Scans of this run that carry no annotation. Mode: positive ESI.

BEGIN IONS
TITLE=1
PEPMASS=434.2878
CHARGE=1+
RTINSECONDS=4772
156.1619 140
178.0957 206
275.3090 180
276.3279 166
290.2002 177
320.9899 231
322.9648 304
349.1982 231
374.1282 380
376.1974 289
391.2941 106
415.7179 146
416.4570 999
417.4147 348
END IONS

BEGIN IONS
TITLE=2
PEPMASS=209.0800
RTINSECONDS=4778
135.1708 23
149.0055 743
152.1506 129
166.9772 436
168.0433 45
181.1879 20
191.0222 999
192.1603 46
END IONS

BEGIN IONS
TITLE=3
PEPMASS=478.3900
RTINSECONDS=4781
92.0773 31
107.9669 61
167.9937 73
179.0350 55
225.0922 30
281.9116 33
298.1875 29
304.9033 159
322.9130 273
360.8379 269
418.8571 49
419.8509 999
437.8626 40
478.3901 84
END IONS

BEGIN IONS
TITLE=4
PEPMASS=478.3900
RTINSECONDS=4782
390.2565 132
391.4568 103
393.2086 226
394.1188 195
415.2705 154
418.2471 196
419.3341 201
420.2884 175
421.2373 97
442.3441 94
459.4484 155
460.4239 999
461.4205 872
469.6731 200
END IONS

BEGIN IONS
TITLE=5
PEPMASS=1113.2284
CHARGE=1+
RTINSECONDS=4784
492.4553 240
549.5334 317
605.8041 498
751.6237 218
763.7437 208
857.0044 714
1002.9800 166
1025.9835 226
1051.9677 444
1053.2487 289
1069.0195 376
1081.6267 209
1095.1937 932
1096.3928 999
END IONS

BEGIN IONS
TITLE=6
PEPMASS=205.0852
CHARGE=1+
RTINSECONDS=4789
104.0953 103
105.0331 146
107.0446 44
145.0730 94
146.9374 196
149.0901 688
161.1438 166
162.9991 999
163.9529 414
164.8631 110
175.1004 41
177.1442 83
187.1899 528
188.1773 342
END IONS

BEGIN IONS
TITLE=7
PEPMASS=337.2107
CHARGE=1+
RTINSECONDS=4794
151.1803 71
165.1954 70
179.0498 149
252.3040 105
252.9673 66
277.2089 263
279.0547 84
283.3405 71
291.1868 75
293.2152 131
295.1963 136
301.2975 77
319.2087 999
320.2712 141
END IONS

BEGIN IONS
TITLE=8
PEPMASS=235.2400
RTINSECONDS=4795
118.0855 999
132.1285 94
138.1519 209
153.1536 25
175.1610 34
177.1860 21
178.2098 285
193.0828 111
217.2172 91
218.2719 40
END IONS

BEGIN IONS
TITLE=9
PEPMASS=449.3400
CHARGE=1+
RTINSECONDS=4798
141.1505 153
142.0644 156
289.2933 110
290.2170 194
291.2032 270
309.3008 200
389.2531 258
391.1971 365
413.4557 177
431.4002 999
432.4292 296
433.1950 230
440.8142 168
441.4837 108
END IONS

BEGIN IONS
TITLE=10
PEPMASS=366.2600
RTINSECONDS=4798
131.1018 269
141.1409 328
154.1201 999
162.0136 306
187.2301 262
249.2838 259
268.2996 424
333.3759 261
344.9841 244
347.9557 274
348.2049 306
353.0295 295
END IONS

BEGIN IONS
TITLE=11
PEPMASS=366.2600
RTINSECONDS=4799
135.1451 131
142.1867 117
154.1256 282
181.0272 127
234.1577 140
278.3083 118
279.1542 133
281.0620 126
306.2190 410
307.2455 99
308.2266 155
309.2042 275
348.3264 999
349.2972 360
END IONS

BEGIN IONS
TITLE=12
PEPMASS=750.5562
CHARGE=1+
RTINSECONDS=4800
386.9350 312
390.3653 493
523.6053 208
626.6787 369
647.6573 301
653.1270 232
690.4690 435
692.4637 226
706.6283 564
707.6659 718
715.7491 240
732.0858 545
732.7767 999
733.6029 472
END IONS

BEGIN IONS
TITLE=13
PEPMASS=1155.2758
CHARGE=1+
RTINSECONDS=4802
427.4528 312
577.3243 376
585.8694 295
664.3560 302
806.7053 323
853.2012 289
968.0444 337
1069.1517 431
1077.1461 296
1094.5238 542
1118.1462 283
1125.7375 999
1137.3475 671
1137.9723 297
END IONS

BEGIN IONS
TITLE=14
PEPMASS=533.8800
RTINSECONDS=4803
415.9181 148
433.3558 153
449.1000 339
473.6942 371
474.3847 388
475.4532 284
476.4637 260
489.7544 206
490.4512 180
491.3026 254
499.3692 210
515.4907 908
516.5342 999
517.4326 531
END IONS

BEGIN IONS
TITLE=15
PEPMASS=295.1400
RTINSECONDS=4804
138.1736 61
179.0789 75
180.1788 153
181.2278 210
195.2181 58
198.2156 64
220.2757 68
235.2227 126
237.1377 146
238.2260 999
253.2633 61
259.0830 63
277.2536 711
278.2679 389
END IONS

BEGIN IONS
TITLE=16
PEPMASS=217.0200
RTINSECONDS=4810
111.0783 26
115.1154 31
142.9702 26
155.1847 154
157.0899 999
158.0706 222
161.0933 30
171.1385 27
173.0983 260
176.0835 210
185.1408 44
198.1951 124
199.1908 325
200.1240 48
END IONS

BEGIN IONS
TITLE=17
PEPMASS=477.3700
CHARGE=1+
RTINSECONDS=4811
137.1597 71
285.3257 74
329.1631 91
361.1375 86
392.2415 179
393.1707 162
417.1198 162
418.2259 142
419.2294 372
420.3393 59
440.8167 68
459.4989 999
460.3296 773
468.9382 60
END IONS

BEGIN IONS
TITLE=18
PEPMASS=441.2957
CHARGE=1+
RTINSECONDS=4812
185.1158 291
213.1733 149
269.1246 141
315.2647 390
356.1527 226
357.1785 842
381.3965 360
382.3700 164
383.2833 366
384.2259 133
399.3100 220
405.3737 157
423.4363 999
433.1261 124
END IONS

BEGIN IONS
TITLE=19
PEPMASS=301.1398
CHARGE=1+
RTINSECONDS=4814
163.0910 129
179.1390 134
183.2244 159
204.2595 161
223.2196 136
241.2979 371
243.1389 330
244.2744 375
245.1770 348
245.7819 201
255.3123 217
282.3188 132
283.2366 999
284.3524 267
END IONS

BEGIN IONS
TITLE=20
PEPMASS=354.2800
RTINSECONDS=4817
103.1073 999
118.1155 411
175.0735 583
294.2646 23
336.4008 95
337.3032 333
END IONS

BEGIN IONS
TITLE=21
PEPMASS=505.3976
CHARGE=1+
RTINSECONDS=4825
281.0668 107
283.1845 121
417.4091 166
420.2076 150
421.0843 179
445.4199 250
447.3779 517
461.8012 113
469.5419 223
487.5383 999
488.4778 376
489.2215 144
496.2436 177
497.1829 321
END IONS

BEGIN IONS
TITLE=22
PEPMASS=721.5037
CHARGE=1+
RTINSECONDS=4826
184.1104 265
443.2929 217
469.4088 216
595.4254 751
596.5137 276
597.5391 228
636.1132 560
637.1302 538
661.5988 439
662.6610 337
663.6727 553
685.4031 216
702.9634 357
703.8228 999
END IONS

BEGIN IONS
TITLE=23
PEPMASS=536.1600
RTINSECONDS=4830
149.0445 363
167.0550 148
221.0838 76
223.0630 91
239.0946 61
281.0503 542
299.0609 999
341.0164 71
344.9754 124
359.0275 156
415.0352 542
417.8557 96
476.8690 235
503.1061 112
END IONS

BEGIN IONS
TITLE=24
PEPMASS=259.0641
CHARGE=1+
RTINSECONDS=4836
157.0871 200
162.0560 999
185.0646 344
198.1949 225
199.2217 302
200.0854 240
202.1235 232
203.1631 169
216.1030 128
217.0893 247
229.2322 240
231.1524 145
240.2364 138
241.2338 463
END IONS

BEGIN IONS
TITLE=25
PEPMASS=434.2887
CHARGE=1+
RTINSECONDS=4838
178.0334 262
275.2637 245
276.2353 483
290.1249 455
320.9060 394
323.0842 788
349.1186 485
350.0063 220
374.3741 645
376.2271 814
392.2684 204
399.3916 242
416.4456 999
417.4470 905
END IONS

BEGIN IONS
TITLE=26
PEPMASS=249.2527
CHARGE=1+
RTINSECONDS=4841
118.1224 370
132.1380 999
192.1376 45
END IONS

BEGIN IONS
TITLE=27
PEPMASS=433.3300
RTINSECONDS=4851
98.9839 999
149.0233 80
154.1191 81
155.9574 28
164.0703 26
208.9526 173
210.9493 287
227.8616 24
239.0011 42
247.2440 27
320.9166 35
322.9135 31
331.1559 26
433.3364 66
END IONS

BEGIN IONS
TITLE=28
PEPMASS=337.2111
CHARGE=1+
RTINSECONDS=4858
179.0511 161
197.1359 66
235.2569 85
238.1909 109
253.1761 83
265.2304 87
277.1982 392
279.0129 240
280.2466 85
281.2106 62
293.0719 61
295.3395 179
319.2394 999
320.2445 172
END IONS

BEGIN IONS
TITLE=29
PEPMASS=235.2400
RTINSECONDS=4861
118.1083 999
132.1551 82
136.0493 33
138.0746 203
153.1176 34
175.1138 41
178.1639 217
192.9393 122
217.1849 37
218.1876 22
END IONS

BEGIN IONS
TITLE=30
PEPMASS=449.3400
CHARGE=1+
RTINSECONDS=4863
141.0886 246
142.1238 186
289.1229 210
290.2688 259
291.1685 274
309.3160 160
333.2835 87
337.1641 117
391.1828 345
407.4817 129
431.3744 999
432.3022 200
433.1838 366
441.0735 95
END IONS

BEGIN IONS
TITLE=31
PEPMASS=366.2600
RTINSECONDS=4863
94.0889 338
109.1020 336
132.1374 334
138.9001 299
154.1201 999
218.2768 334
262.0602 321
262.8763 333
266.9923 445
268.2991 516
297.7932 342
344.1982 347
348.2089 470
END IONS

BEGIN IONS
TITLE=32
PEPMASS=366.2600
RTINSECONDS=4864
154.0439 220
223.9576 112
250.2308 121
254.3077 95
280.3050 138
280.9289 196
281.9793 179
306.2239 358
308.2889 198
309.0677 356
331.2991 103
338.3053 100
348.3510 999
349.2416 581
END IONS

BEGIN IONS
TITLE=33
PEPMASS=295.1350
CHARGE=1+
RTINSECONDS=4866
138.1142 60
140.1292 164
181.2121 280
182.2363 60
196.2252 299
220.2569 114
227.1853 67
235.2511 135
237.0740 79
238.1870 999
238.9963 88
249.2247 70
277.3044 702
278.3103 588
END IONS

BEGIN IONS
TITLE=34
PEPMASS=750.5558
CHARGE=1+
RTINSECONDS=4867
364.3372 175
386.9015 204
533.0763 158
626.7267 180
632.9247 241
663.3171 187
665.6725 438
666.3553 160
690.6870 436
707.7063 900
715.9540 216
732.6034 999
733.5925 673
734.3894 185
END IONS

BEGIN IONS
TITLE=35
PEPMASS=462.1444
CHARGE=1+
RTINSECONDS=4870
141.0992 27
178.1901 39
290.1776 28
304.2849 26
308.3080 31
377.0734 40
402.3084 26
403.3450 32
404.2418 70
420.2889 29
443.4275 72
444.5149 258
445.1912 999
453.4772 27
END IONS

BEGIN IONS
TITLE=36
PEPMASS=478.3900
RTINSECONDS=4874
106.9022 29
107.9660 31
132.0701 26
167.9927 67
211.7600 26
250.7804 25
304.9033 105
310.6796 23
322.9136 290
360.8381 264
418.8553 70
419.8508 999
462.3375 24
478.3868 67
END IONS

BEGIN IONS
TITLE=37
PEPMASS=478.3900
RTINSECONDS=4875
347.3986 113
357.2731 133
393.2017 199
394.0956 180
418.3988 213
419.2971 237
420.3367 524
421.3411 181
434.3264 105
436.2260 109
442.4653 91
460.3293 999
461.2773 672
462.2567 167
END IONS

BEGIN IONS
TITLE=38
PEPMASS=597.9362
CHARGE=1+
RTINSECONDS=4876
310.2017 110
323.3600 102
428.0945 115
493.2674 137
513.1723 999
537.4522 192
539.3055 251
540.3856 186
561.7856 123
568.7484 105
579.6114 414
580.5383 764
581.4957 382
588.9134 292
END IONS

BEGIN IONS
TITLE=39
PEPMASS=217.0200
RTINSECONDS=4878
111.1046 57
115.1243 52
125.1074 45
132.0816 46
156.1250 211
157.1184 999
157.9764 530
161.1733 51
171.1478 42
173.0907 204
175.9716 305
198.1711 170
199.1972 634
200.0269 62
END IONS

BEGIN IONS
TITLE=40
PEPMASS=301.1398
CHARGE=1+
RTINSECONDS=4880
169.8412 261
170.9198 200
181.1020 176
187.2238 179
204.2465 218
216.1886 203
240.2417 949
241.2843 315
242.2090 196
243.1169 178
245.1312 387
259.1861 149
283.1644 999
284.2111 226
END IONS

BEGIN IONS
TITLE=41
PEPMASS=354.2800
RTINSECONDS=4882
103.0530 999
118.0862 383
175.0729 579
294.2285 24
337.2720 328
END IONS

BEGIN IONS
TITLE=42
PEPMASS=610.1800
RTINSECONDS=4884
149.0444 251
221.0836 333
239.0944 237
281.0504 166
285.0087 539
296.3303 206
297.3335 206
299.0608 313
352.3924 146
353.3962 256
355.0689 999
400.9836 126
418.9940 129
591.6612 261
END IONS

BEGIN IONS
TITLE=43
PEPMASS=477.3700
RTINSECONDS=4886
392.1471 130
393.1903 140
403.2933 63
417.2389 161
418.1747 71
419.2515 175
432.8646 69
435.3098 69
436.2396 113
441.3835 70
443.3969 57
459.4013 999
460.3053 471
469.0181 119
END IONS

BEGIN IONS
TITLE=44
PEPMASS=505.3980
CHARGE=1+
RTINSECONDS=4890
281.0640 78
283.2215 166
343.2677 139
355.3557 74
419.9263 115
420.9577 173
445.4301 219
448.4475 79
463.2615 83
468.2478 78
487.4946 999
488.3809 204
489.3895 79
496.7531 116
END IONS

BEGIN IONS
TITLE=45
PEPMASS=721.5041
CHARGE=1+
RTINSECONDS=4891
184.0822 182
437.3992 179
533.3121 204
551.2074 208
595.3611 762
603.5880 176
636.2798 281
637.2491 344
661.4545 307
662.4985 191
663.5260 281
702.6178 242
703.8424 999
704.6398 334
END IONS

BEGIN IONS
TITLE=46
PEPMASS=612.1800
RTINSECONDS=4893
149.0441 160
221.0831 222
223.0801 82
239.0936 110
281.0511 83
285.0083 121
287.0053 101
299.0607 143
301.0583 122
355.0686 609
356.0690 340
357.0660 999
417.0331 116
420.9922 80
END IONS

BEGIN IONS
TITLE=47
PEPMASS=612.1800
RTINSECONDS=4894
221.1282 37
223.1282 31
281.1339 57
283.0527 60
355.1441 580
356.1476 364
357.1249 999
358.1833 22
373.1590 37
527.2893 78
579.2228 84
593.7754 70
594.5666 99
595.3491 105
END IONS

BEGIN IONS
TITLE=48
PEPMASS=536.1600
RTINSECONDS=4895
149.0445 388
167.0551 151
221.0839 89
223.0630 93
239.0945 64
281.0504 532
299.0609 999
341.0168 74
344.9756 114
359.0273 164
415.0353 555
417.8559 154
476.8690 341
503.1063 129
END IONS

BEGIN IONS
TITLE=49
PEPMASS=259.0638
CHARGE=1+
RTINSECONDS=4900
98.1213 88
162.1033 999
185.0726 284
198.2394 234
199.0856 352
200.0617 93
202.1482 246
203.2118 88
217.2326 384
229.1786 179
231.1242 125
240.2016 97
241.1853 424
242.1481 72
END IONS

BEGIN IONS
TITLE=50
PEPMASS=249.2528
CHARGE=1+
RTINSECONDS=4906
118.1224 380
132.1380 999
192.1378 42
END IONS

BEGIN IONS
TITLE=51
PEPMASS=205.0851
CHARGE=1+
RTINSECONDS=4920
109.1422 35
121.1609 88
133.0949 51
134.0262 29
145.0951 42
146.9390 111
149.0253 799
159.1018 163
160.1779 23
163.0704 999
164.0024 334
187.2250 327
188.2070 374
190.2051 30
END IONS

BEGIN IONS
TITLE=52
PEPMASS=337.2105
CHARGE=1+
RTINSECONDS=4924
175.0742 51
179.0458 120
253.1992 94
263.1075 54
277.1201 399
278.2601 118
279.1460 162
291.2313 61
293.1566 86
295.2126 120
301.1991 43
309.2574 85
319.2597 999
320.2290 233
END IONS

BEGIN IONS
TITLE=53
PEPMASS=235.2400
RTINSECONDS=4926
118.1089 999
132.1558 56
136.1680 33
138.0409 157
175.1773 28
178.1346 195
193.0329 89
217.1027 48
END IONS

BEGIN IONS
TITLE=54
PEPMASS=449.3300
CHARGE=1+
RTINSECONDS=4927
109.1008 826
150.9298 602
179.0262 811
195.0296 999
213.9547 685
217.9616 676
337.2390 796
391.2289 770
444.9448 702
END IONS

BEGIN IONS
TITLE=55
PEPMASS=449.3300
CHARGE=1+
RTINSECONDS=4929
141.1799 227
143.1763 238
290.1898 193
291.1615 334
347.2645 127
361.3091 134
365.0677 162
389.2775 213
391.3092 360
405.3134 202
407.4164 122
431.3628 999
432.3804 157
433.1334 499
END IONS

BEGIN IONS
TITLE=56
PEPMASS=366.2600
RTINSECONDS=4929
107.9100 220
133.9916 243
146.1536 260
154.1201 999
157.8502 202
236.1029 263
237.0768 234
279.8358 293
302.0775 215
END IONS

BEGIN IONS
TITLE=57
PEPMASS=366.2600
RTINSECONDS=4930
154.1338 445
234.1377 172
237.1767 77
281.1613 286
292.0969 121
294.0041 155
304.1157 131
306.1604 999
308.2205 208
309.0961 284
323.3362 114
337.1579 76
348.3139 859
349.3591 677
END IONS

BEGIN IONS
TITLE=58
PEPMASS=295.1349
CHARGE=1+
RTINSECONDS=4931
179.1459 86
180.2143 191
181.2340 220
182.0956 52
195.2347 82
196.2042 255
197.2343 57
198.2184 115
235.1899 131
237.1826 166
238.2595 999
253.2389 66
277.2961 619
278.2216 395
END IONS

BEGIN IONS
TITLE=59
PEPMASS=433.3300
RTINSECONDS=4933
95.9921 21
98.9839 999
103.1055 25
106.8987 23
109.1009 35
122.0601 26
149.0227 87
154.1205 56
190.7995 22
208.9525 69
210.9499 99
289.9648 27
293.1921 25
321.7314 22
END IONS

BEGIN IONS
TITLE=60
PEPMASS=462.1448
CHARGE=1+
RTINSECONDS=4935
363.2771 21
377.2057 34
402.3780 40
403.3476 41
404.3263 44
420.3836 20
427.3806 23
443.5269 64
444.3795 155
445.2185 999
446.2050 35
453.7536 26
END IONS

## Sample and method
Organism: Homo sapiens
MS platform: LTQ Orbitrap Velos
Study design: Primary human airway epithelial cells were infected with icMERS-CoV or mock-infected and collected over a time course (0 to 48 h) for lipidomics. The design allows comparison of infected versus mock cells at matched time points.
Treatment: mock infection
Extract: MPLEx chloroform/methanol, organic phase
Time: 12 h
Method: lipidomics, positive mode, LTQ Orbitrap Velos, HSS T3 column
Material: primary human airway epithelial cells
Title: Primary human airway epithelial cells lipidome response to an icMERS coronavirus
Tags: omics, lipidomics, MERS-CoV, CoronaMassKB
